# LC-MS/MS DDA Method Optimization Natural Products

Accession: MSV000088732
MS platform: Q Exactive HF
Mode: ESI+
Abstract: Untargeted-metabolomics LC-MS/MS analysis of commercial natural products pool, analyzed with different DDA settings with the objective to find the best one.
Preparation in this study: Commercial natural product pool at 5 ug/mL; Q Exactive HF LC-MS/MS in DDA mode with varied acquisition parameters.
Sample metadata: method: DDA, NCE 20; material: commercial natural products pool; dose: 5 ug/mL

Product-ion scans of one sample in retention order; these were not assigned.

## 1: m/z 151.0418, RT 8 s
151.041 / 1000,
95.086 / 330,
109.101 / 252,
123.080 / 207,
100.936 / 193,
81.070 / 187,
105.070 / 148,
67.055 / 120,
65.090 / 99,
141.038 / 85

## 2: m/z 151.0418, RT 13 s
151.042 / 1000,
95.086 / 387,
109.065 / 200,
100.937 / 195,
93.055 / 181,
81.071 / 161,
67.055 / 152,
78.949 / 127,
69.058 / 122

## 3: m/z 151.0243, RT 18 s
151.024 / 1000,
117.966 / 499,
140.983 / 414,
116.967 / 324,
109.065 / 283,
123.081 / 282,
81.945 / 278,
67.055 / 260,
128.020 / 255,
95.086 / 243,
81.071 / 225,
105.070 / 198,
133.101 / 188,
146.029 / 146

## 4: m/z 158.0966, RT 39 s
116.006 / 1000,
158.097 / 859,
107.000 / 436,
117.003 / 218,
79.022 / 81,
125.011 / 68,
107.998 / 68,
61.011 / 61,
72.081 / 56,
114.986 / 44,
113.060 / 43,
98.084 / 34,
108.995 / 32,
86.004 / 32

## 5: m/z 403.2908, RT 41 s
74.097 / 1000,
183.162 / 850,
185.159 / 428,
147.185 / 220,
249.227 / 21,
199.892 / 20

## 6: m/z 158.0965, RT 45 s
158.096 / 1000,
116.006 / 542,
107.000 / 264,
117.003 / 125,
79.022 / 61,
113.060 / 58,
72.081 / 52,
107.998 / 46,
61.011 / 42,
125.011 / 36,
86.004 / 23,
97.995 / 21,
80.025 / 20,
125.002 / 19

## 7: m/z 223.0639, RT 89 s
223.064 / 1000,
207.032 / 61,
89.087 / 56

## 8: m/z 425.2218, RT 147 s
334.122 / 1000,
229.064 / 577,
106.066 / 387,
352.131 / 134,
74.097 / 124,
317.095 / 110,
334.163 / 86,
385.275 / 69,
233.092 / 68,
380.011 / 62,
315.163 / 62,
61.055 / 58

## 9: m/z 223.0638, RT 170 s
223.063 / 1000,
207.033 / 137,
191.969 / 134,
152.956 / 131,
174.896 / 110

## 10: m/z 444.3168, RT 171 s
74.097 / 1000,
218.324 / 127,
218.299 / 116,
303.335 / 74,
371.227 / 64,
52.815 / 50,
399.566 / 48,
60.381 / 44,
68.344 / 42,
58.157 / 41,
50.231 / 41

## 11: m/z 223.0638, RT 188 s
223.064 / 1000,
178.086 / 526,
106.065 / 289,
199.997 / 243,
155.861 / 129

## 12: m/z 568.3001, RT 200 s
74.097 / 1000,
488.345 / 452,
415.255 / 329,
133.086 / 84,
533.863 / 52

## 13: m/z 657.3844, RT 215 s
504.338 / 1000,
459.280 / 398,
532.370 / 362,
74.097 / 97,
56.036 / 43,
133.087 / 34,
177.113 / 33,
51.030 / 18,
298.347 / 18,
605.133 / 18,
126.080 / 16,
105.055 / 15,
329.080 / 15

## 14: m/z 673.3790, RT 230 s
548.365 / 1000,
576.395 / 664,
503.305 / 637,
520.335 / 279,
74.097 / 182,
303.331 / 132,
133.086 / 80,
450.044 / 52,
97.879 / 51,
221.140 / 48,
507.102 / 45,
108.922 / 38

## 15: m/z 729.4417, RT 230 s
576.396 / 1000,
503.305 / 347,
74.097 / 253,
303.342 / 47,
64.042 / 35,
133.085 / 31,
560.051 / 21,
447.500 / 21,
237.867 / 20,
321.375 / 20,
172.968 / 18,
106.980 / 17

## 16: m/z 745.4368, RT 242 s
592.390 / 1000,
620.420 / 284,
547.333 / 281,
74.097 / 89,
177.112 / 73,
133.086 / 55,
89.060 / 47,
303.315 / 43,
303.349 / 30,
221.139 / 28,
389.371 / 21,
253.321 / 21,
592.479 / 14

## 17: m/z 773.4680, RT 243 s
620.422 / 1000,
547.333 / 299,
74.097 / 285,
620.310 / 55,
303.312 / 48,
68.934 / 47,
133.086 / 46,
177.112 / 43,
303.344 / 37,
336.725 / 33,
273.271 / 31,
158.957 / 29,
113.896 / 24

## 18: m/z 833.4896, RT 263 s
680.442 / 1000,
635.385 / 324,
708.473 / 262,
133.086 / 134,
177.112 / 108,
74.097 / 104,
303.316 / 65,
89.060 / 63,
221.138 / 55,
303.350 / 39,
142.155 / 33,
157.985 / 33,
445.096 / 32,
476.368 / 31

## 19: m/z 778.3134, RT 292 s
159.998 / 1000,
469.157 / 125,
158.964 / 114,
333.151 / 98,
332.147 / 90,
468.121 / 36,
312.040 / 22,
303.340 / 20,
762.780 / 19,
647.319 / 19,
67.892 / 15

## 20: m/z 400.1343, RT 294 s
90.977 / 1000,
332.147 / 682,
244.056 / 659,
74.097 / 142,
369.691 / 51,
303.317 / 48,
151.907 / 42,
115.913 / 42,
63.964 / 37

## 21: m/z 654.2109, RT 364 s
426.064 / 1000,
329.010 / 552,
444.074 / 254,
302.023 / 197,
291.170 / 142,
218.053 / 119,
346.037 / 90,
301.016 / 69,
398.068 / 52,
319.026 / 43,
248.093 / 38,
303.330 / 31,
425.069 / 26,
436.971 / 25

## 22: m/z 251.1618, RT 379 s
251.162 / 1000,
59.050 / 119,
227.998 / 108,
219.006 / 81,
219.029 / 72,
227.944 / 60,
117.091 / 44,
228.914 / 41,
210.977 / 33

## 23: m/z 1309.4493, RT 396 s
638.216 / 1000,
636.218 / 997,
291.170 / 202,
426.081 / 153,
428.079 / 138,
637.221 / 129,
383.039 / 121,
385.037 / 98,
301.033 / 51,
346.055 / 32,
303.032 / 32,
654.227 / 28,
656.229 / 28,
348.053 / 27

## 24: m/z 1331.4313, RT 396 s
676.210 / 1000,
678.210 / 960,
368.037 / 902,
370.035 / 741,
303.323 / 100,
677.211 / 75,
369.041 / 63,
376.187 / 48,
162.037 / 44,
611.075 / 43,
125.060 / 40,
103.084 / 36

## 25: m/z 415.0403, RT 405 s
350.998 / 1000,
392.025 / 880,
374.014 / 167,
415.042 / 37,
102.043 / 34

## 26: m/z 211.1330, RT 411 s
211.131 / 1000,
123.081 / 492,
153.091 / 434,
193.122 / 124,
71.050 / 107,
151.112 / 82,
111.044 / 82,
193.158 / 75,
165.127 / 68,
63.058 / 49,
82.891 / 44

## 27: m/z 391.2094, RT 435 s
391.208 / 1000,
274.708 / 29,
195.079 / 28,
123.844 / 27,
304.095 / 27

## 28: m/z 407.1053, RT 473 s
271.131 / 1000,
90.977 / 304,
158.964 / 280,
339.118 / 78,
289.141 / 77,
302.059 / 76,
141.186 / 27,
144.181 / 25,
127.044 / 24

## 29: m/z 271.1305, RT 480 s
271.129 / 1000,
100.978 / 50,
73.073 / 47

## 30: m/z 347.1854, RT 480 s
347.182 / 1000,
315.159 / 183,
219.102 / 166,
329.172 / 50,
66.996 / 24,
94.128 / 21

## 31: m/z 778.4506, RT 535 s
438.235 / 1000,
369.213 / 483,
705.357 / 337,
420.222 / 207,
252.135 / 89,
183.113 / 67,
303.314 / 64,
303.348 / 48,
590.297 / 47,
268.133 / 43,
103.095 / 40,
730.724 / 40,
251.884 / 37,
56.049 / 34

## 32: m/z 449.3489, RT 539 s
376.259 / 1000,
74.097 / 731,
449.348 / 357,
57.071 / 17,
394.270 / 13,
378.033 / 11

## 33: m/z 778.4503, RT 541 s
438.235 / 1000,
369.213 / 439,
705.360 / 330,
420.224 / 196,
252.134 / 68,
183.113 / 60,
268.132 / 36,
590.298 / 36,
114.055 / 35,
519.256 / 28,
544.699 / 19,
254.149 / 19,
212.849 / 17,
142.907 / 16

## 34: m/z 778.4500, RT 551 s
438.235 / 1000,
369.213 / 408,
705.360 / 316,
420.224 / 179,
252.135 / 74,
183.113 / 58,
519.257 / 33,
114.055 / 32,
590.304 / 29,
268.133 / 27,
434.208 / 22,
272.160 / 18,
254.149 / 16,
270.145 / 15

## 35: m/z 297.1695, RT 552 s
297.173 / 1000,
219.138 / 940,
191.143 / 696,
133.101 / 435,
255.159 / 387,
175.148 / 282,
269.190 / 266,
251.161 / 259,
201.127 / 220,
209.153 / 210,
173.133 / 187,
119.086 / 179,
161.132 / 164,
237.148 / 129

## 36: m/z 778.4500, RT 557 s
438.234 / 1000,
369.213 / 464,
705.360 / 295,
420.224 / 191,
252.134 / 80,
183.113 / 64,
590.299 / 34,
114.055 / 34,
519.260 / 33,
268.133 / 29,
434.207 / 22,
272.160 / 19,
452.220 / 17,
254.150 / 17

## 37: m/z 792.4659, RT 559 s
452.250 / 1000,
383.230 / 407,
719.377 / 339,
434.242 / 152,
252.134 / 64,
590.297 / 42,
183.114 / 42,
452.323 / 42,
218.105 / 40,
218.129 / 36,
268.135 / 29,
519.264 / 27,
114.055 / 27,
303.316 / 25

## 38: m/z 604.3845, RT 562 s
74.097 / 1000,
604.384 / 486,
217.071 / 107,
231.138 / 47,
151.076 / 40,
57.071 / 28,
179.107 / 27,
159.118 / 22,
185.132 / 18,
303.338 / 17,
135.114 / 16

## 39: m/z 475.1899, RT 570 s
475.191 / 1000,
220.167 / 143,
74.097 / 60,
332.694 / 51,
73.926 / 48,
149.923 / 47

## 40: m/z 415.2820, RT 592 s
415.283 / 1000,
74.097 / 114,
303.342 / 87,
89.060 / 66

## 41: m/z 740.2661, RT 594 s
740.266 / 1000,
680.240 / 261,
218.170 / 168,
708.239 / 120,
681.254 / 88,
303.334 / 65,
648.216 / 60,
359.171 / 49

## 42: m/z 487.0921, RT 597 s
487.092 / 1000,
303.319 / 67,
406.378 / 56

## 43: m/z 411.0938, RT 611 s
411.093 / 1000,
343.221 / 162,
303.311 / 34,
66.986 / 28,
103.108 / 27

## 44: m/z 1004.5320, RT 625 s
936.544 / 1000,
636.312 / 295,
618.301 / 135,
451.243 / 112,
429.261 / 108,
574.312 / 46,
217.919 / 46,
104.057 / 42,
419.216 / 38,
397.233 / 34,
958.515 / 26,
214.045 / 25,
596.317 / 25,
592.319 / 22

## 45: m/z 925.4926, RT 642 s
925.491 / 1000,
893.465 / 297,
355.070 / 103,
356.069 / 66,
275.225 / 47,
405.758 / 42,
714.866 / 41,
635.966 / 40,
597.474 / 39,
371.105 / 38,
749.396 / 38,
429.085 / 38,
427.108 / 36,
346.130 / 34

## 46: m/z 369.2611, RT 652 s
135.117 / 1000,
147.117 / 894,
161.133 / 753,
189.165 / 637,
303.321 / 542,
95.085 / 487,
215.180 / 470,
175.148 / 426,
190.155 / 387,
190.136 / 365

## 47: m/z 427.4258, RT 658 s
74.097 / 1000,
224.901 / 37

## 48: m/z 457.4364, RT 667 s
74.097 / 1000,
338.341 / 94,
401.225 / 74,
218.166 / 64,
57.071 / 25,
303.342 / 25,
133.171 / 21,
336.657 / 19,
399.949 / 19,
232.153 / 18,
245.762 / 18,
271.179 / 17,
402.782 / 16

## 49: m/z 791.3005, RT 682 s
719.291 / 1000,
660.276 / 542,
633.255 / 399,
574.240 / 288,
718.284 / 260,
676.268 / 221,
734.277 / 197,
573.230 / 170,
659.263 / 135,
303.342 / 118,
735.280 / 86,
706.277 / 81,
687.259 / 74,
404.240 / 63

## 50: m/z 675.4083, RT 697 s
675.404 / 1000,
305.763 / 45,
110.936 / 41

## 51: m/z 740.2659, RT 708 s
740.266 / 1000,
680.245 / 265,
708.243 / 119,
681.253 / 59,
648.219 / 51,
74.097 / 37,
654.229 / 30,
650.193 / 28,
303.306 / 26,
303.346 / 20,
626.230 / 18,
568.161 / 17,
93.073 / 16,
594.207 / 15

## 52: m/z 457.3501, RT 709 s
457.348 / 1000,
74.097 / 54,
252.966 / 46,
238.187 / 37,
104.109 / 34

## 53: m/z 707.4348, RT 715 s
707.428 / 1000,
675.404 / 138,
689.421 / 107,
303.322 / 86,
527.998 / 41,
93.023 / 39,
340.146 / 38,
159.186 / 37,
194.167 / 37,
532.341 / 36,
234.738 / 31

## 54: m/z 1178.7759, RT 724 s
430.913 / 1000,
498.902 / 667,
566.890 / 632,
634.877 / 407,
362.926 / 354,
702.869 / 278,
226.952 / 206,
218.216 / 93,
770.848 / 85,
218.240 / 58,
303.347 / 53,
303.313 / 52,
158.965 / 44,
1029.443 / 44

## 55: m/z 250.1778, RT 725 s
250.178 / 1000,
235.057 / 31,
52.013 / 26

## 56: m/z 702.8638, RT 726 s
226.952 / 1000,
362.926 / 508,
294.939 / 159,
430.913 / 143,
74.097 / 37,
158.964 / 19,
90.978 / 19,
362.979 / 15,
362.887 / 11

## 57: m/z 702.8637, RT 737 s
226.951 / 1000,
362.926 / 504,
294.939 / 156,
430.914 / 147,
158.964 / 31,
90.978 / 20,
303.335 / 19,
74.097 / 11,
226.123 / 10,
227.784 / 10

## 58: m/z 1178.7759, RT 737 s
430.914 / 1000,
498.901 / 686,
566.888 / 665,
634.875 / 388,
362.927 / 367,
702.867 / 251,
226.951 / 244,
770.851 / 102,
220.164 / 69,
158.964 / 52,
294.938 / 35,
201.128 / 30,
303.326 / 30,
869.210 / 30

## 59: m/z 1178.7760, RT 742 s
430.914 / 1000,
566.888 / 727,
498.901 / 649,
634.878 / 391,
362.926 / 366,
702.861 / 264,
226.952 / 241,
770.848 / 77,
158.965 / 59,
498.820 / 40,
294.940 / 35,
838.826 / 30,
90.978 / 29,
360.271 / 28

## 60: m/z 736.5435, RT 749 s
74.097 / 1000,
218.768 / 144,
226.952 / 127,
663.449 / 87,
607.388 / 62,
362.926 / 46,
430.914 / 44,
601.743 / 39,
424.502 / 37,
169.001 / 34,
145.832 / 31

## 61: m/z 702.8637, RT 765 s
226.952 / 1000,
362.926 / 510,
294.939 / 146,
430.914 / 133,
158.964 / 30,
90.978 / 15,
227.777 / 13,
226.130 / 11

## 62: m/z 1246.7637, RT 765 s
430.914 / 1000,
566.888 / 866,
498.901 / 742,
634.876 / 674,
702.864 / 516,
362.926 / 263,
226.951 / 258,
770.852 / 200,
158.964 / 61,
218.208 / 58,
218.184 / 57,
838.838 / 55,
566.789 / 54,
906.833 / 31

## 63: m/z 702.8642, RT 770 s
226.952 / 1000,
362.926 / 474,
294.939 / 140,
430.914 / 127,
158.964 / 38,
90.978 / 15

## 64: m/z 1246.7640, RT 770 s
430.914 / 1000,
566.889 / 955,
498.901 / 730,
634.875 / 605,
702.863 / 463,
362.927 / 296,
226.952 / 275,
770.849 / 196,
303.316 / 64,
838.828 / 60,
430.847 / 52,
566.788 / 51,
158.964 / 49,
294.938 / 28

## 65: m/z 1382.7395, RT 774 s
702.864 / 1000,
634.877 / 848,
566.889 / 791,
770.852 / 581,
430.915 / 571,
498.901 / 532,
226.952 / 215,
838.840 / 185,
362.927 / 160,
303.326 / 117,
158.964 / 63,
906.816 / 45,
220.829 / 42,
778.361 / 37

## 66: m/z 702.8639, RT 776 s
226.952 / 1000,
362.926 / 465,
294.939 / 141,
430.914 / 134,
158.964 / 34,
227.789 / 14,
90.978 / 14,
226.117 / 10

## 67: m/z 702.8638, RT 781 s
226.951 / 1000,
362.926 / 474,
294.939 / 146,
430.914 / 128,
158.964 / 32,
90.978 / 14,
219.004 / 14,
226.130 / 10

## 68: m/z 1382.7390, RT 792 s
702.863 / 1000,
566.888 / 913,
634.875 / 806,
430.914 / 620,
770.850 / 619,
498.901 / 533,
226.951 / 302,
838.836 / 249,
362.927 / 181,
906.825 / 86,
303.316 / 73,
158.965 / 70,
303.352 / 63,
1110.783 / 61

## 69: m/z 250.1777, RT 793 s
250.178 / 1000,
218.761 / 101,
78.880 / 22

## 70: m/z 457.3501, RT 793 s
457.349 / 1000,
74.097 / 102,
78.079 / 37,
252.877 / 34,
263.716 / 33,
269.106 / 30,
58.952 / 30

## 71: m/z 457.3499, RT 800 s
457.348 / 1000,
218.088 / 125,
74.097 / 76,
252.875 / 58,
252.968 / 50,
303.319 / 44,
171.024 / 37,
255.112 / 33,
224.862 / 33

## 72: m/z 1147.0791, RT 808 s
603.180 / 1000,
467.205 / 436,
739.152 / 136,
671.167 / 134,
761.132 / 67,
807.139 / 60,
603.292 / 47,
693.150 / 38,
220.182 / 36,
220.161 / 36,
226.954 / 29,
804.539 / 26,
533.880 / 24,
303.325 / 23

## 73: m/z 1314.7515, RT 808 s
566.889 / 1000,
634.876 / 854,
430.913 / 800,
702.864 / 730,
498.902 / 610,
770.850 / 410,
226.951 / 269,
362.926 / 263,
838.835 / 133,
603.174 / 103,
158.964 / 72,
906.829 / 64,
467.207 / 43,
384.763 / 37

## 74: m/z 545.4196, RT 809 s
74.097 / 1000,
303.326 / 205,
392.373 / 188,
188.955 / 43,
366.988 / 43,
329.261 / 41,
350.956 / 35

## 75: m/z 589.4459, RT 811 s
74.097 / 1000,
436.400 / 450,
218.987 / 129,
303.327 / 44,
364.954 / 42,
295.831 / 39,
119.081 / 33

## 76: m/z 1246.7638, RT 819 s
430.914 / 1000,
566.889 / 984,
634.876 / 661,
498.901 / 624,
702.863 / 519,
362.926 / 291,
226.952 / 285,
770.850 / 229,
217.250 / 132,
158.964 / 70,
906.822 / 55,
838.825 / 53,
303.335 / 48,
566.787 / 44

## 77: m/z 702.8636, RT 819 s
226.952 / 1000,
362.926 / 504,
294.939 / 151,
430.914 / 140,
158.964 / 23,
90.978 / 18,
227.005 / 10

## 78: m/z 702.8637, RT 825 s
226.951 / 1000,
362.926 / 527,
294.939 / 160,
430.913 / 146,
158.964 / 29,
90.979 / 16,
227.780 / 10

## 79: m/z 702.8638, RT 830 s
226.951 / 1000,
362.926 / 522,
294.939 / 140,
430.914 / 129,
158.964 / 26,
90.978 / 18,
227.788 / 12

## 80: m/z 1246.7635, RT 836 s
566.888 / 1000,
430.914 / 986,
498.901 / 644,
634.876 / 642,
702.863 / 492,
362.926 / 305,
226.952 / 257,
770.851 / 191,
158.965 / 72,
838.837 / 68,
906.828 / 40,
634.756 / 31,
294.939 / 29,
220.867 / 28

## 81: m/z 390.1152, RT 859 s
283.031 / 1000,
285.046 / 804,
301.041 / 103,
372.413 / 58,
132.855 / 57,
176.897 / 56

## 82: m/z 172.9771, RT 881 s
145.076 / 1000,
132.056 / 619,
108.944 / 293,
133.910 / 262

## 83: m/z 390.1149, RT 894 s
283.030 / 1000,
285.046 / 637,
301.041 / 107,
267.033 / 47,
351.032 / 33,
255.819 / 33,
58.970 / 31

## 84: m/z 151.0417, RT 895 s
151.041 / 1000,
109.065 / 438,
100.936 / 409,
69.058 / 384,
123.080 / 362,
95.086 / 344,
109.101 / 344,
81.070 / 317,
68.033 / 276,
105.070 / 193,
110.080 / 185,
67.030 / 175,
93.054 / 165,
58.911 / 156

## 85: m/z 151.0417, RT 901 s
151.042 / 1000,
95.086 / 528,
69.058 / 468,
123.080 / 444,
81.070 / 309,
109.101 / 287,
100.936 / 266,
68.033 / 250,
67.055 / 214,
67.030 / 211,
109.065 / 202,
110.080 / 197,
105.070 / 172,
69.045 / 163

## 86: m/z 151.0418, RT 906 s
151.042 / 1000,
95.086 / 513,
68.033 / 377,
81.070 / 352,
69.058 / 350,
123.080 / 290,
100.936 / 288,
109.102 / 271,
67.030 / 255,
109.065 / 238,
69.045 / 202,
67.055 / 180,
110.080 / 170,
93.055 / 170

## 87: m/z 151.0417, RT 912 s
151.042 / 1000,
95.086 / 379,
110.080 / 290,
69.058 / 278,
68.033 / 251,
123.080 / 239,
109.065 / 218,
100.936 / 211,
81.070 / 195,
109.102 / 183,
67.030 / 174,
124.038 / 172,
109.076 / 161,
105.069 / 146

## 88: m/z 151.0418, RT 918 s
151.042 / 1000,
95.086 / 450,
109.102 / 339,
100.936 / 332,
109.065 / 321,
81.070 / 301,
68.033 / 299,
67.030 / 251,
69.058 / 249,
110.080 / 221,
105.070 / 206,
67.055 / 205,
123.080 / 199,
110.072 / 196

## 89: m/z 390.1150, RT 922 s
283.030 / 1000,
285.046 / 730,
301.040 / 102,
285.012 / 91,
137.047 / 39,
57.000 / 38,
182.941 / 34,
64.043 / 32

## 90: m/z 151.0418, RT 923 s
151.042 / 1000,
100.936 / 472,
95.086 / 462,
69.058 / 426,
68.033 / 381,
69.045 / 323,
81.071 / 289,
123.080 / 275,
109.065 / 240,
110.080 / 219,
93.054 / 206,
109.102 / 194,
67.030 / 188,
67.055 / 183

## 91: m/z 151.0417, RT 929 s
151.042 / 1000,
69.058 / 446,
100.936 / 307,
95.086 / 275,
109.102 / 263,
68.033 / 210,
81.071 / 194,
133.101 / 167,
110.080 / 163,
67.029 / 163,
109.065 / 155,
82.053 / 140,
105.070 / 128,
95.050 / 124
